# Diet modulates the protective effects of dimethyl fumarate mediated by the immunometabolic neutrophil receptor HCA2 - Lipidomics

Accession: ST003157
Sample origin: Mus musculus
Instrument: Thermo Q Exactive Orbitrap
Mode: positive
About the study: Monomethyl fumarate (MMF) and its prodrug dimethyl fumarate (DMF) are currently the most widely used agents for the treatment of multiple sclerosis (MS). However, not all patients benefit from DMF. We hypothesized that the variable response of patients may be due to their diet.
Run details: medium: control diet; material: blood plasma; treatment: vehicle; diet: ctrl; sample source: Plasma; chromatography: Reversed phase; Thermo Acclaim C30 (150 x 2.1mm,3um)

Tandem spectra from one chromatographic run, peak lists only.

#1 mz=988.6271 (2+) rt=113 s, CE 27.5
154.702 (491), 177.113 (999), 211.301 (647), 234.593 (815), 254.972 (788), 307.264 (940), 323.261 (712), 521.509 (810), 889.290 (973), 1535.223 (996)

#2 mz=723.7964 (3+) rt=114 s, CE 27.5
177.113 (783), 205.887 (240), 283.397 (278), 294.115 (280), 297.030 (314), 307.265 (999), 323.259 (365), 325.274 (592), 380.933 (361), 427.788 (348), 539.574 (324), 767.221 (352), 947.597 (334), 1035.284 (362)

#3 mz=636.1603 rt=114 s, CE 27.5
50.954 (136), 89.060 (504), 91.951 (755), 103.022 (168), 133.086 (227), 200.173 (175), 344.391 (193), 373.241 (168), 505.702 (211), 577.152 (219), 601.606 (215), 636.169 (999)

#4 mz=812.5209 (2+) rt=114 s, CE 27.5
113.060 (60), 115.238 (30), 121.102 (39), 123.116 (45), 125.097 (35), 131.070 (64), 133.086 (999), 135.117 (52), 137.060 (50), 137.132 (37), 140.004 (37), 155.070 (90), 176.684 (42), 177.113 (273), 195.123 (44), 239.150 (113), 243.124 (70), 283.177 (55), 287.151 (90), 307.264 (907), 323.260 (183), 371.223 (57), 419.226 (63), 533.468 (55), 1458.277 (79)

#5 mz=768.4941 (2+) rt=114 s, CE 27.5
109.102 (133), 111.045 (95), 121.101 (90), 133.086 (999), 133.646 (68), 134.089 (122), 137.060 (97), 175.098 (69), 177.113 (222), 221.141 (75), 243.124 (84), 245.228 (89), 283.176 (125), 307.263 (578), 308.265 (70), 309.280 (82), 323.258 (140), 430.179 (71)

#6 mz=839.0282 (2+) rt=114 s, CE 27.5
133.086 (999), 134.301 (107), 163.148 (120), 177.113 (306), 210.844 (126), 213.213 (139), 238.139 (137), 259.512 (145), 307.264 (637), 331.175 (210), 805.381 (215), 834.837 (210), 1002.804 (216)

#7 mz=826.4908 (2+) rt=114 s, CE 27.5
128.871 (45), 131.071 (79), 133.086 (999), 137.060 (68), 155.071 (89), 175.097 (74), 177.112 (276), 256.940 (67), 307.263 (118), 327.201 (89), 329.478 (58), 348.349 (61), 531.362 (78)

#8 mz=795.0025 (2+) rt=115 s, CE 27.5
112.252 (88), 115.790 (76), 131.070 (99), 133.086 (999), 152.952 (89), 155.071 (153), 161.063 (98), 177.112 (266), 182.595 (128), 218.628 (130), 245.227 (130), 307.263 (859), 679.992 (152), 731.042 (175), 741.647 (192), 921.926 (150), 926.781 (198), 1347.290 (216), 1495.497 (182)

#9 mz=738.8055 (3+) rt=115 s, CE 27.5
155.071 (286), 175.097 (169), 177.113 (999), 178.116 (160), 195.121 (185), 221.139 (240), 258.913 (191), 287.149 (243), 307.265 (775), 325.274 (378), 327.203 (254), 700.434 (272), 910.545 (301)

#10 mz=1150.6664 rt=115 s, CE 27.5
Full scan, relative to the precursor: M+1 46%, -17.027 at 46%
89.060 (991), 91.952 (643), 120.903 (261), 133.087 (999), 177.114 (297), 514.505 (265)

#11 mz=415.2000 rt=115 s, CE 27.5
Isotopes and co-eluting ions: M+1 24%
75.998 (36), 85.029 (42), 91.950 (77), 120.081 (200), 146.060 (84), 170.055 (35), 175.088 (186), 179.108 (35), 203.118 (999), 220.998 (31), 235.091 (256), 237.106 (83), 260.195 (33), 261.728 (35), 311.141 (33), 348.293 (38), 357.340 (44), 359.143 (102)

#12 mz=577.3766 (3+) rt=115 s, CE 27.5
145.276 (409), 200.033 (533), 206.855 (535), 245.490 (527), 770.456 (767), 1169.473 (919), 1366.987 (999)

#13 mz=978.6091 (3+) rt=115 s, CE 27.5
219.719 (684), 337.590 (697), 544.230 (838), 567.831 (999), 607.430 (907), 684.786 (939), 742.090 (880)

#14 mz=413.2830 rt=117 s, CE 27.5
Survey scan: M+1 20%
91.952 (6), 237.107 (14), 353.028 (16), 413.289 (999)

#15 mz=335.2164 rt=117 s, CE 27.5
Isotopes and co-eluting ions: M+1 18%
335.138 (6), 335.220 (999)

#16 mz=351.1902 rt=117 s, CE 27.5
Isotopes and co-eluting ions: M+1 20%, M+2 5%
62.957 (412), 81.049 (423), 91.949 (842), 91.954 (999), 115.908 (411), 149.134 (462), 154.084 (403), 263.035 (846), 277.216 (479), 288.921 (475), 307.026 (676)

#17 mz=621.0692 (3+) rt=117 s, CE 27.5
133.086 (875), 176.091 (579), 184.662 (719), 236.883 (616), 306.415 (686), 936.319 (999)

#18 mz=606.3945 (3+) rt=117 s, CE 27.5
136.259 (392), 145.676 (401), 187.375 (485), 245.505 (472), 265.022 (589), 312.115 (720), 419.085 (581), 518.345 (607), 518.939 (680), 810.573 (753), 1082.299 (999), 1441.914 (832), 1597.013 (931), 1697.314 (834), 1800.836 (939)

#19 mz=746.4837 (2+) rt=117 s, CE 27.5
109.980 (108), 131.071 (105), 133.087 (999), 157.619 (120), 177.113 (267), 195.124 (100), 307.264 (517), 323.261 (217), 455.864 (107), 576.414 (112), 696.610 (134), 875.256 (118), 1008.219 (114)

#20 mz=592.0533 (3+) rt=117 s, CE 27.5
136.580 (471), 142.768 (464), 152.739 (445), 198.818 (512), 233.689 (563), 253.304 (614), 279.252 (721), 344.861 (659), 346.574 (615), 538.676 (681), 1639.644 (999)

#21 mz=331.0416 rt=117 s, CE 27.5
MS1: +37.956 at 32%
57.988 (300), 89.986 (365), 91.952 (804), 153.913 (443), 190.240 (431), 243.068 (501), 269.048 (551), 287.055 (999), 301.117 (489)

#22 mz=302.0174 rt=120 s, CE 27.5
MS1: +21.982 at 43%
70.065 (125), 89.960 (102), 91.954 (345), 93.015 (105), 112.100 (999), 116.951 (140), 168.995 (116), 186.045 (130), 212.026 (141), 217.028 (171), 243.007 (182), 266.060 (119)

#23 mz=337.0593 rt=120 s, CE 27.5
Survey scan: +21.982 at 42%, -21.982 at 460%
91.951 (45), 132.004 (42), 133.151 (27), 180.041 (24), 203.077 (53), 204.025 (222), 217.057 (43), 221.089 (35), 230.811 (23), 233.052 (52), 247.068 (49), 279.058 (102), 337.063 (999)

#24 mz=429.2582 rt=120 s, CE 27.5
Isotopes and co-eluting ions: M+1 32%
59.014 (288), 72.955 (302), 91.952 (999), 224.887 (343), 277.040 (330), 318.967 (362), 403.956 (455)

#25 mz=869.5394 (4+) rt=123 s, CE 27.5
239.149 (549), 307.264 (986), 309.282 (540), 376.930 (531), 3050.583 (999), 3107.095 (666)

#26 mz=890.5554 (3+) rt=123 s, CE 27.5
198.789 (547), 281.246 (764), 299.687 (579), 303.232 (999), 304.239 (719), 325.277 (796)

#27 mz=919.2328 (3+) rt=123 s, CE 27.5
232.132 (469), 291.901 (482), 356.915 (458), 484.639 (561), 509.867 (999), 537.986 (564), 610.136 (724), 656.941 (580), 665.546 (661), 1838.286 (895), 2386.111 (850)

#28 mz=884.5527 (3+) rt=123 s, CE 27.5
239.150 (563), 281.248 (757), 307.263 (999), 309.278 (903), 1198.957 (908)

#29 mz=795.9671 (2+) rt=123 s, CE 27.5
111.044 (90), 113.060 (68), 131.071 (77), 133.086 (999), 134.090 (75), 137.060 (59), 155.098 (62), 177.112 (251), 198.322 (58), 294.625 (91), 307.264 (227), 508.392 (194), 581.492 (96), 586.775 (110), 603.338 (126), 819.805 (102), 866.322 (107), 1201.014 (108)

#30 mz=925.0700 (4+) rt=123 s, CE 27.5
255.208 (560), 307.263 (825), 309.279 (702), 324.152 (687), 912.683 (999)

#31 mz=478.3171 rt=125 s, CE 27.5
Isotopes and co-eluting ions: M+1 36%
434.261 (5), 478.324 (999)

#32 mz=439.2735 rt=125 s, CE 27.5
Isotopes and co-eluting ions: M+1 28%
219.175 (999), 221.112 (292), 439.279 (84)

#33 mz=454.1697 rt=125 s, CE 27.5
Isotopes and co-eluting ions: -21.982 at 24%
54.898 (38), 91.951 (212), 136.030 (46), 176.933 (45), 184.075 (49), 206.116 (45), 267.094 (51), 314.019 (51), 413.268 (67), 426.179 (58), 454.174 (999)

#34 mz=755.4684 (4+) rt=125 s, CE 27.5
390.482 (43), 755.476 (999)

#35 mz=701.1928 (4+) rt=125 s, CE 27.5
196.979 (610), 247.313 (528), 585.832 (828), 686.724 (997), 1084.704 (950), 1286.534 (999), 1657.628 (909), 1748.602 (827), 1773.561 (840)

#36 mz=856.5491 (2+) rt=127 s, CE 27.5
121.101 (44), 131.070 (88), 133.086 (999), 134.089 (59), 135.117 (45), 137.059 (51), 141.128 (42), 143.173 (44), 164.617 (45), 175.096 (78), 177.113 (305), 181.739 (53), 182.288 (45), 221.137 (57), 239.149 (106), 245.227 (80), 251.049 (54), 283.177 (61), 284.132 (53), 287.150 (69), 307.264 (452), 308.269 (64), 309.280 (105), 323.260 (92), 325.275 (782), 326.279 (250), 405.723 (65), 1365.630 (90)

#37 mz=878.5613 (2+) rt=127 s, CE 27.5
131.070 (56), 133.086 (843), 135.117 (42), 137.060 (60), 147.117 (64), 155.070 (68), 175.096 (72), 175.147 (53), 177.113 (296), 243.212 (57), 279.081 (50), 281.250 (68), 283.175 (87), 307.264 (420), 323.259 (177), 325.275 (999), 327.202 (100), 451.219 (62), 474.348 (69), 505.239 (69), 513.192 (59), 517.251 (63), 772.620 (76), 1080.366 (75), 1663.225 (74)

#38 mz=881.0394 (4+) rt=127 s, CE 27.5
283.176 (297), 303.234 (337), 307.264 (449), 309.280 (999), 695.456 (376), 1031.006 (435), 1940.827 (459), 2272.987 (506), 2863.323 (611)

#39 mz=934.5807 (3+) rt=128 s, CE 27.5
259.322 (585), 281.249 (999), 303.234 (921), 306.727 (557), 314.583 (500), 724.040 (568), 760.505 (635), 890.643 (598), 1293.107 (736), 1499.814 (959), 1714.715 (685)

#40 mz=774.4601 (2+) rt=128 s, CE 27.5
109.912 (36), 111.044 (82), 111.337 (45), 113.060 (77), 118.437 (49), 130.899 (47), 131.070 (129), 133.086 (999), 134.089 (80), 145.475 (57), 177.112 (265), 180.182 (62), 204.999 (65), 213.070 (66), 216.468 (61), 221.139 (87), 283.177 (81), 287.909 (75), 309.280 (229), 310.285 (85), 405.424 (93), 778.143 (104)

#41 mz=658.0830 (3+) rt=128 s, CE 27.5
145.571 (383), 162.109 (486), 171.460 (442), 173.350 (432), 198.038 (469), 264.493 (565), 303.236 (979), 337.183 (685), 556.067 (709), 618.656 (816), 1073.438 (940), 1294.965 (999)

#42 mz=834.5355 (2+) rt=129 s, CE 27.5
121.102 (33), 131.070 (66), 133.086 (912), 134.089 (46), 137.060 (68), 148.495 (34), 155.071 (97), 171.241 (32), 177.113 (311), 183.139 (72), 186.650 (37), 195.123 (52), 199.097 (51), 221.140 (61), 239.149 (55), 263.967 (51), 283.177 (78), 307.264 (329), 309.279 (84), 323.260 (141), 323.777 (50), 325.275 (999), 326.278 (51), 375.205 (66), 396.342 (51), 398.989 (51), 408.672 (46), 595.332 (70)

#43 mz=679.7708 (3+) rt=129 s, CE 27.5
177.112 (472), 200.566 (103), 239.151 (114), 241.593 (122), 307.264 (318), 315.081 (149), 325.275 (999), 326.280 (206), 385.605 (129), 505.312 (147), 529.430 (186), 658.850 (143), 665.456 (132), 849.648 (184), 1163.407 (187), 1347.508 (213)

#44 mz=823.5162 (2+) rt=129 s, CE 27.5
124.999 (80), 133.086 (999), 138.339 (73), 158.426 (79), 177.113 (312), 199.097 (100), 200.325 (100), 204.173 (84), 218.809 (108), 219.285 (102), 237.997 (99), 303.234 (695), 309.280 (305), 392.876 (129), 397.704 (129), 508.364 (211), 670.746 (141), 685.863 (164), 910.021 (189), 946.937 (163)

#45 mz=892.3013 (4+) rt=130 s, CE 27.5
281.251 (303), 283.175 (441), 307.264 (672), 309.280 (999), 325.276 (768), 327.200 (562), 352.253 (385), 467.606 (385), 660.925 (332), 1275.370 (437), 1721.581 (423), 2164.099 (459)

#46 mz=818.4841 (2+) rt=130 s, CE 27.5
113.059 (103), 126.729 (47), 129.645 (47), 131.071 (94), 133.086 (999), 134.089 (92), 137.060 (64), 138.326 (43), 155.071 (121), 176.064 (58), 177.112 (242), 199.098 (56), 246.861 (57), 246.901 (57), 282.248 (58), 283.174 (74), 283.265 (84), 307.265 (131), 309.279 (105), 327.203 (71), 597.183 (78), 604.146 (74), 1189.762 (95), 1247.707 (91), 1585.264 (87)

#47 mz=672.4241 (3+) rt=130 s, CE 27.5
210.993 (336), 286.907 (319), 303.232 (999), 518.959 (467), 533.240 (446), 536.413 (380), 683.302 (400), 739.809 (458)

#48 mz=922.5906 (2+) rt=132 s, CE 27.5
131.071 (60), 133.086 (918), 140.612 (53), 162.120 (45), 175.097 (52), 177.113 (274), 183.138 (86), 186.042 (53), 199.135 (124), 234.684 (66), 245.227 (78), 283.175 (87), 307.264 (344), 325.274 (999), 356.448 (65), 392.478 (68), 1310.023 (98)

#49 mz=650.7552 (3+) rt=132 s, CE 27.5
138.621 (175), 142.261 (176), 151.640 (163), 177.112 (510), 268.328 (246), 307.265 (490), 315.081 (415), 325.277 (999), 325.551 (330), 359.041 (429), 661.442 (336)

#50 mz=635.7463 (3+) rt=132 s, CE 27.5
133.086 (999), 153.026 (170), 177.112 (188), 182.341 (200), 229.940 (219), 288.666 (265), 325.274 (408), 517.562 (290), 1105.572 (285), 1210.783 (335), 1784.212 (358)

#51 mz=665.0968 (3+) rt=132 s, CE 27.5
177.113 (689), 204.094 (203), 254.229 (212), 272.820 (221), 281.148 (210), 286.994 (405), 307.266 (522), 309.283 (315), 325.276 (999), 725.312 (344), 1018.563 (362)
